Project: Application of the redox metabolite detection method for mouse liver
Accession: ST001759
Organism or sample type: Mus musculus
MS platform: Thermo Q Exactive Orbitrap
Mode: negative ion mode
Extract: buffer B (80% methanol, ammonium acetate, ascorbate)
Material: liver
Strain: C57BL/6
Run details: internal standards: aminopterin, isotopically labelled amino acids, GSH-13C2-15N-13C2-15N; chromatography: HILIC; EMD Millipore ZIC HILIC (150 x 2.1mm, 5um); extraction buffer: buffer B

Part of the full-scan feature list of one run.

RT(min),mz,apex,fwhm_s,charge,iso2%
9.47,262.087,4.6e4,13,-,-
9.47,162.958,4.3e4,34,-,-
9.47,498.103,4.0e4,15,-,-
9.47,366.006,3.7e4,13,-,-
9.47,221.182,3.7e4,9,-,-
9.47,646.286,3.1e4,16,-,-
9.47,111.045,3.1e4,18,-,-
9.47,198.954,3.1e4,7,-,-
9.47,137.987,2.4e4,6,-,-
9.47,647.290,2.3e4,10,-,-
9.49,344.033,7.7e4,18,-,-
9.49,361.996,3.7e4,13,-,-
9.49,153.533,1.3e5,13,-,-
9.49,350.040,1.3e5,19,-,-
9.49,651.112,1.1e5,15,1,21
9.49,160.007,8.8e4,10,-,-
9.49,171.078,7.7e4,25,-,-
9.49,323.079,6.7e4,3,-,-
9.49,321.130,6.4e4,12,-,-
9.49,631.180,5.9e4,10,1,-
9.49,601.131,5.5e4,13,-,-
9.49,304.061,5.1e4,14,-,-
9.49,318.047,4.1e4,13,-,-
9.49,91.040,3.7e4,39,-,-
9.49,123.056,3.2e4,12,-,-
9.49,298.047,2.8e4,22,-,-
9.49,243.045,2.5e4,6,-,-
9.49,70.573,2.4e4,13,-,-
9.49,390.034,2.3e4,6,-,-
9.49,579.064,2.3e4,9,-,-
9.51,653.141,1.1e5,18,1,16
9.51,572.233,6.1e4,14,1,-
9.51,600.264,2.3e4,12,-,-
9.52,143.046,1.7e5,15,-,-
9.52,153.067,1.6e5,15,-,-
9.52,76.521,1.5e5,16,-,-
9.52,177.034,1.5e5,13,-,-
9.52,184.961,1.4e5,320,-,-
9.52,254.078,1.2e5,15,-,-
9.52,615.129,1.2e5,12,1,-
9.52,179.046,1.1e5,16,-,-
9.52,141.067,9.8e4,13,-,-
9.52,632.270,7.6e4,13,-,-
9.52,210.088,7.2e4,12,-,-
9.52,260.088,5.9e4,4,-,-
9.52,308.042,5.4e4,12,-,-
9.52,274.104,5.2e4,13,-,-
9.52,185.118,4.2e4,67,-,-
9.52,942.232,4.0e4,10,-,-
9.52,154.087,3.9e4,9,-,-
9.52,159.066,3.9e4,41,-,-
9.52,117.056,3.9e4,16,-,-
9.52,215.091,3.8e4,13,-,-
9.52,145.123,3.5e4,33,-,-
9.52,611.165,3.3e4,5,-,-
9.52,93.019,3.3e4,6,-,-
9.52,112.999,2.7e4,7,-,-
9.52,958.199,2.7e4,6,-,-
9.52,141.056,2.7e4,9,-,-
9.52,94.030,2.5e4,6,-,-
9.52,135.056,2.4e4,13,-,-
9.52,157.051,2.3e4,6,-,-
9.54,344.024,1.7e5,14,-,-
9.54,185.057,9.8e4,16,-,-
9.54,964.213,6.1e4,15,-,-
9.54,167.046,4.5e4,10,-,-
9.54,130.042,4.1e4,9,-,-
9.54,379.101,3.6e4,9,-,-
9.54,116.080,2.9e4,31,-,-
9.54,70.574,2.8e4,7,-,-
9.54,125.097,2.3e4,6,-,-
9.56,289.070,3.6e4,12,-,-
9.57,657.128,1.6e5,16,1,12
9.57,460.025,1.1e5,9,-,-
9.57,637.143,1.0e5,13,-,-
9.57,228.099,9.8e4,13,-,-
9.57,192.043,6.6e4,13,-,-
9.57,231.044,5.2e4,8,-,-
9.57,673.093,5.1e4,16,1,-
9.57,228.205,4.9e4,10,-,-
9.57,223.134,2.7e4,10,-,-
9.57,416.084,2.4e4,12,-,-
9.57,488.028,2.2e4,10,-,-
9.59,330.055,6.7e4,18,-,-
9.59,92.022,5.1e4,276,-,-
9.59,224.083,4.0e4,15,-,-
9.59,144.012,3.0e4,12,-,-
9.59,473.114,2.9e4,9,-,-
9.59,201.113,2.5e4,9,-,-
9.59,291.160,2.3e4,6,-,-
9.62,418.070,1.8e5,9,1,-
9.62,166.029,1.2e5,19,-,-
9.62,345.087,1.2e5,18,1,-
9.62,291.048,7.7e4,6,-,-
9.62,618.255,6.8e4,10,-,-
9.62,154.947,5.4e4,33,-,-
9.62,410.051,5.2e4,13,-,-
9.62,198.954,3.5e4,15,-,-
9.62,264.109,3.1e4,11,-,-
9.62,611.147,3.0e4,6,-,-
9.62,638.146,2.9e4,15,-,-
9.62,168.013,2.8e4,15,-,-
9.62,123.045,2.6e4,6,-,-
9.62,366.044,2.5e4,4,-,-
9.62,625.163,2.4e4,10,-,-
9.62,213.017,2.3e4,11,-,-
9.62,584.122,2.3e4,8,-,-
9.62,282.945,2.2e4,7,-,-
9.64,188.963,1.7e5,11,-,-
9.64,266.940,1.4e5,8,-,-
9.64,335.076,8.8e4,12,-,-
9.64,175.044,3.3e4,9,-,-
9.64,328.047,2.8e4,5,-,-
9.64,123.056,2.6e4,11,-,-
9.64,281.045,2.5e4,6,-,-
9.66,440.052,1.4e5,9,1,-
9.67,521.132,1.7e5,8,1,-
9.67,152.060,1.5e5,12,-,-
9.67,497.094,7.6e4,9,-,-
9.67,462.034,6.8e4,8,-,-
9.67,147.043,6.7e4,11,-,-
9.67,543.115,5.0e4,9,-,-
9.67,130.051,4.5e4,19,-,-
9.67,679.111,4.2e4,18,-,-
9.67,491.077,3.9e4,8,-,-
9.67,557.082,3.5e4,18,-,-
9.67,519.076,3.2e4,5,-,-
9.67,169.031,3.1e4,9,-,-
9.67,186.026,3.1e4,11,-,-
9.67,475.113,2.7e4,10,-,-
9.67,281.984,2.7e4,5,-,-
9.67,250.020,2.5e4,10,-,-
9.67,276.109,2.5e4,11,-,-
9.67,280.207,2.3e4,6,-,-
9.67,324.076,2.2e4,6,-,-
9.69,280.021,1.1e5,6,-,-
9.69,208.020,7.9e4,11,-,-
9.69,337.063,5.9e4,8,-,-
9.69,408.079,5.8e4,17,1,-
9.69,322.024,3.2e4,5,-,-
9.69,302.003,2.9e4,5,-,-
9.69,348.023,2.7e4,5,-,-
9.69,424.034,2.5e4,9,-,-
9.69,165.997,2.3e4,8,-,-
9.71,560.082,6.2e4,12,-,-
9.71,413.081,4.6e4,13,-,-
9.71,331.046,3.2e4,7,-,-
9.72,468.130,1.5e5,19,1,-
9.72,146.051,7.9e4,11,-,-
9.72,202.004,7.8e4,14,-,-
9.72,383.084,6.2e4,8,-,-
9.72,184.002,5.4e4,9,-,-
9.72,488.163,5.0e4,9,-,-
9.72,146.054,3.6e4,6,-,-
9.72,156.943,3.3e4,24,-,-
9.72,359.046,3.1e4,6,-,-
9.72,242.221,3.1e4,9,-,-
9.72,225.027,2.8e4,9,-,-
9.72,159.030,2.7e4,15,-,-
9.72,241.996,2.7e4,8,-,-
9.72,353.028,2.4e4,5,-,-
9.72,105.056,2.3e4,8,-,-
9.74,383.101,1.2e5,3,-,-
9.74,332.063,4.9e4,6,-,-
9.74,458.903,3.8e4,6,-,-
9.74,308.098,2.2e4,4,-,-
9.74,153.997,1.7e5,18,-,-
9.74,115.004,1.3e5,21,-,-
9.74,340.125,1.3e5,3,-,-
9.74,236.031,9.2e4,12,-,-
9.74,86.000,7.7e4,42,-,-
9.74,307.115,7.2e4,6,-,-
9.74,145.014,6.9e4,15,-,-
9.74,112.040,6.6e4,12,-,-
9.74,295.885,5.0e4,3,-,-
9.74,511.125,3.9e4,6,-,-
9.74,137.967,3.6e4,8,-,-
9.74,177.041,3.4e4,8,-,-
9.74,90.028,3.3e4,44,-,-
9.74,297.883,3.3e4,5,-,-
9.74,93.019,3.1e4,10,-,-
9.74,133.014,2.9e4,15,-,-
9.74,503.055,2.9e4,6,-,-
9.74,405.066,2.7e4,7,-,-
9.74,329.112,2.5e4,6,-,-
9.74,489.143,2.2e4,6,-,-
9.74,301.966,2.2e4,17,-,-
9.76,580.047,9.0e4,9,1,-
9.76,301.066,6.0e4,7,-,-
9.76,500.073,3.5e4,11,-,-
9.76,397.116,2.4e4,8,-,-
9.77,262.093,1.0e5,9,-,-
9.77,423.030,1.0e5,13,-,-
9.77,340.042,9.7e4,6,-,-
9.77,351.094,5.9e4,6,-,-
9.77,116.035,4.5e4,21,-,-
9.77,286.093,3.5e4,8,-,-
9.77,83.014,3.5e4,16,-,-
9.77,166.023,3.3e4,14,-,-
9.77,278.052,3.1e4,12,-,-
